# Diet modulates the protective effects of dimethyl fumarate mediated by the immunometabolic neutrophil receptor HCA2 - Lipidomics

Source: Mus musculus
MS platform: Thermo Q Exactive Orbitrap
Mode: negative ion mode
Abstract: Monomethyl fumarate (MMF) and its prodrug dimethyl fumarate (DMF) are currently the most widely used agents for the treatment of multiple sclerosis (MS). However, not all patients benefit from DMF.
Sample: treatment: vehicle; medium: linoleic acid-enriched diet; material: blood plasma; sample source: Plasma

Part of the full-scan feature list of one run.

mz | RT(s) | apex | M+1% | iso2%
637.409 | 302 | 2.5e5 | - | -
645.306 | 302 | 2.4e5 | - | -
669.267 | 304 | 1.2e6 | 33 | -
737.254 | 304 | 8.1e5 | 34 | -
577.317 | 304 | 7.7e5 | 38 | -
1225.545 | 304 | 5.5e5 | 54 | -
1231.680 | 304 | 5.4e5 | - | -
595.262 | 304 | 3.6e5 | - | -
1038.574 | 304 | 3.0e5 | - | -
591.251 | 304 | 1.6e5 | - | -
663.249 | 304 | 1.4e5 | - | -
805.242 | 307 | 4.2e5 | - | -
873.229 | 307 | 4.2e5 | - | -
617.467 | 312 | 4.1e5 | - | -
665.489 | 312 | 3.4e5 | 31 | -
725.425 | 312 | 1.8e5 | - | -
718.468 | 312 | 1.4e5 | - | -
447.346 | 312 | 1.3e5 | - | -
649.493 | 312 | 1.2e5 | - | -
441.088 | 312 | 1.0e5 | - | -
606.470 | 312 | 9.6e4 | - | -
911.569 | 312 | 8.6e4 | - | -
951.577 | 314 | 1.1e6 | 63 | -
508.357 | 314 | 3.2e5 | 37 | -
1215.687 | 314 | 2.0e5 | - | -
1005.632 | 314 | 1.7e5 | - | -
632.476 | 314 | 9.5e4 | - | -
1023.623 | 314 | 7.0e4 | - | -
440.081 | 314 | 6.4e4 | - | -
868.567 | 314 | 6.0e4 | - | -
540.332 | 314 | 5.1e4 | - | -
596.394 | 314 | 5.1e4 | - | -
361.164 | 316 | 1.1e5 | - | -
534.372 | 316 | 7.9e4 | - | -
720.520 | 316 | 7.8e4 | - | -
576.344 | 316 | 6.5e4 | - | -
564.937 | 316 | 5.9e4 | - | -
534.926 | 316 | 5.1e4 | - | -
871.474 | 316 | 4.6e4 | - | -
510.882 | 316 | 4.0e4 | - | -
722.506 | 319 | 6.0e5 | 47 | 13
467.321 | 319 | 4.8e5 | 26 | -
712.478 | 319 | 2.4e5 | 47 | 38
790.495 | 319 | 1.3e5 | 36 | -
480.324 | 319 | 1.0e5 | - | -
766.533 | 319 | 8.0e4 | - | -
739.497 | 319 | 7.2e4 | 48 | -
548.409 | 319 | 6.9e4 | 30 | -
451.379 | 319 | 5.2e4 | - | -
492.347 | 322 | 3.1e5 | 27 | -
522.393 | 322 | 2.6e5 | 24 | -
707.499 | 322 | 1.6e5 | - | -
818.557 | 322 | 1.6e5 | 50 | -
1506.819 | 322 | 1.4e5 | - | -
689.441 | 322 | 9.3e4 | 48 | -
550.388 | 322 | 7.6e4 | - | -
602.915 | 322 | 6.4e4 | - | -
608.431 | 322 | 5.6e4 | - | -
683.934 | 322 | 4.8e4 | - | -
552.368 | 322 | 4.8e4 | - | -
751.441 | 322 | 4.6e4 | - | -
1329.738 | 322 | 3.9e4 | - | -
582.415 | 323 | 2.2e5 | 29 | -
422.307 | 323 | 1.5e5 | - | -
779.474 | 323 | 1.1e5 | 66 | -
446.331 | 323 | 8.7e4 | - | -
647.478 | 323 | 8.3e4 | 56 | -
738.494 | 323 | 6.6e4 | - | -
588.431 | 323 | 4.3e4 | - | -
890.660 | 323 | 3.7e4 | - | -
509.331 | 326 | 1.8e5 | 26 | -
1360.760 | 326 | 1.5e5 | 79 | -
1233.699 | 326 | 6.9e4 | 59 | -
1053.636 | 326 | 5.7e4 | - | -
897.491 | 326 | 5.3e4 | - | -
480.310 | 328 | 7.0e4 | - | -
1007.629 | 328 | 6.7e4 | 53 | -
829.489 | 328 | 6.5e4 | - | -
463.323 | 328 | 5.2e4 | - | -
637.410 | 328 | 4.0e4 | - | -
866.557 | 328 | 3.3e4 | - | -
660.507 | 331 | 4.6e5 | 39 | -
706.513 | 331 | 3.3e5 | - | -
494.362 | 331 | 2.2e5 | 27 | -
788.546 | 331 | 1.2e5 | 42 | -
698.479 | 331 | 8.3e4 | - | -
501.395 | 331 | 5.7e4 | 38 | -
744.486 | 331 | 3.6e4 | - | -
527.432 | 331 | 3.6e4 | - | -
520.911 | 333 | 1.2e5 | - | -
427.322 | 333 | 1.2e5 | - | -
475.379 | 333 | 3.5e4 | - | -
734.505 | 336 | 5.1e5 | 46 | -
1277.723 | 336 | 4.1e5 | 73 | 27
590.447 | 336 | 1.3e5 | - | -
827.479 | 341 | 8.2e5 | - | -
895.467 | 341 | 4.8e5 | - | -
848.533 | 344 | 6.5e5 | - | -
704.496 | 344 | 5.9e5 | - | -
1076.457 | 347 | 1.1e6 | - | -
821.498 | 347 | 6.1e5 | - | -
710.477 | 350 | 7.9e5 | - | -
830.442 | 350 | 7.0e5 | - | -
293.176 | 350 | 6.4e5 | - | -
361.163 | 352 | 3.9e5 | - | -
624.425 | 356 | 7.4e5 | - | -
660.462 | 356 | 4.3e5 | - | -
770.499 | 358 | 7.7e5 | 45 | 11
856.458 | 358 | 1.1e5 | - | -
459.327 | 358 | 1.0e5 | - | -
1099.677 | 358 | 9.6e4 | - | -
1054.673 | 358 | 8.5e4 | - | -
642.496 | 361 | 3.9e5 | - | -
838.486 | 361 | 8.1e4 | - | -
1368.765 | 364 | 3.2e5 | 74 | 32
806.561 | 364 | 2.9e5 | - | -
602.446 | 364 | 2.5e5 | 41 | -
490.358 | 364 | 2.4e5 | - | -
536.389 | 364 | 1.1e5 | 40 | -
683.933 | 364 | 4.2e4 | - | -
560.436 | 367 | 7.8e5 | 31 | -
590.446 | 367 | 4.3e5 | 36 | -
691.457 | 367 | 2.7e5 | 47 | -
778.531 | 367 | 1.9e5 | 45 | -
686.477 | 370 | 1.1e6 | 40 | 10
693.520 | 370 | 6.7e5 | 43 | -
814.486 | 370 | 4.9e5 | 48 | -
633.498 | 370 | 4.7e5 | 29 | -
848.534 | 370 | 4.4e5 | 41 | -
882.474 | 370 | 3.8e5 | 50 | -
950.462 | 370 | 3.3e5 | 52 | 17
1018.448 | 370 | 2.7e5 | 41 | 18
842.556 | 370 | 2.6e5 | 60 | -
1086.436 | 370 | 2.1e5 | 40 | -
916.522 | 370 | 1.3e5 | - | -
984.510 | 370 | 1.1e5 | 76 | -
790.525 | 370 | 7.7e4 | - | -
791.528 | 370 | 7.6e4 | - | -
865.521 | 370 | 4.3e4 | - | -
466.938 | 370 | 4.1e4 | - | -
480.414 | 370 | 3.8e4 | - | -
1100.450 | 370 | 3.7e4 | - | -
497.139 | 370 | 3.7e4 | - | -
761.545 | 370 | 3.6e4 | - | -
1052.496 | 373 | 8.0e4 | - | -
1290.397 | 373 | 7.7e4 | - | -
1472.810 | 373 | 5.2e4 | - | -
743.536 | 373 | 5.0e4 | - | -
645.499 | 375 | 4.5e5 | 44 | -
821.444 | 375 | 2.4e5 | 42 | -
818.557 | 375 | 2.3e5 | - | -
737.548 | 375 | 1.9e5 | - | -
1243.718 | 375 | 1.8e5 | 56 | -
762.508 | 375 | 1.3e5 | - | -
841.500 | 375 | 1.3e5 | - | -
889.431 | 375 | 1.2e5 | - | -
544.459 | 375 | 1.1e5 | - | -
957.419 | 375 | 1.0e5 | 64 | -
1025.409 | 375 | 9.5e4 | - | -
899.506 | 375 | 8.9e4 | - | -
868.571 | 375 | 7.8e4 | 47 | -
909.485 | 375 | 7.0e4 | - | -
821.575 | 375 | 6.6e4 | - | -
498.453 | 375 | 5.7e4 | - | -
1093.394 | 375 | 4.7e4 | - | -
758.535 | 375 | 3.3e4 | - | -
850.591 | 378 | 1.1e5 | - | -
586.451 | 378 | 8.9e4 | - | -
672.450 | 378 | 6.2e4 | - | -
1136.712 | 378 | 4.6e4 | - | -
646.857 | 378 | 3.8e4 | - | -
818.525 | 380 | 3.9e5 | 49 | -
607.422 | 380 | 1.4e5 | 33 | -
479.411 | 380 | 1.0e5 | - | -
954.500 | 380 | 8.2e4 | - | -
1119.410 | 380 | 6.7e4 | - | -
740.509 | 383 | 5.6e5 | 41 | 40
1534.849 | 383 | 5.1e5 | 81 | 42
794.564 | 383 | 1.8e5 | - | -
767.528 | 383 | 1.6e5 | - | -
886.512 | 383 | 1.4e5 | - | -
658.447 | 383 | 1.3e5 | - | -
915.448 | 383 | 1.3e5 | 27 | -
1602.835 | 383 | 1.1e5 | - | -
764.551 | 383 | 9.3e4 | - | -
708.483 | 383 | 8.6e4 | - | -
1051.423 | 383 | 6.9e4 | - | -
717.473 | 383 | 5.8e4 | - | -
864.509 | 383 | 5.5e4 | - | -
763.562 | 383 | 4.9e4 | - | -
808.503 | 383 | 4.6e4 | - | -
903.466 | 383 | 4.2e4 | - | -
1119.715 | 385 | 7.7e5 | 81 | 32
1356.765 | 385 | 6.8e5 | 63 | 30
735.530 | 385 | 6.0e5 | 36 | -
555.463 | 385 | 5.7e5 | 39 | 9
846.588 | 385 | 2.0e5 | - | -
847.460 | 385 | 1.9e5 | 43 | -
1133.694 | 385 | 1.6e5 | 73 | 48
623.451 | 385 | 1.3e5 | 36 | -
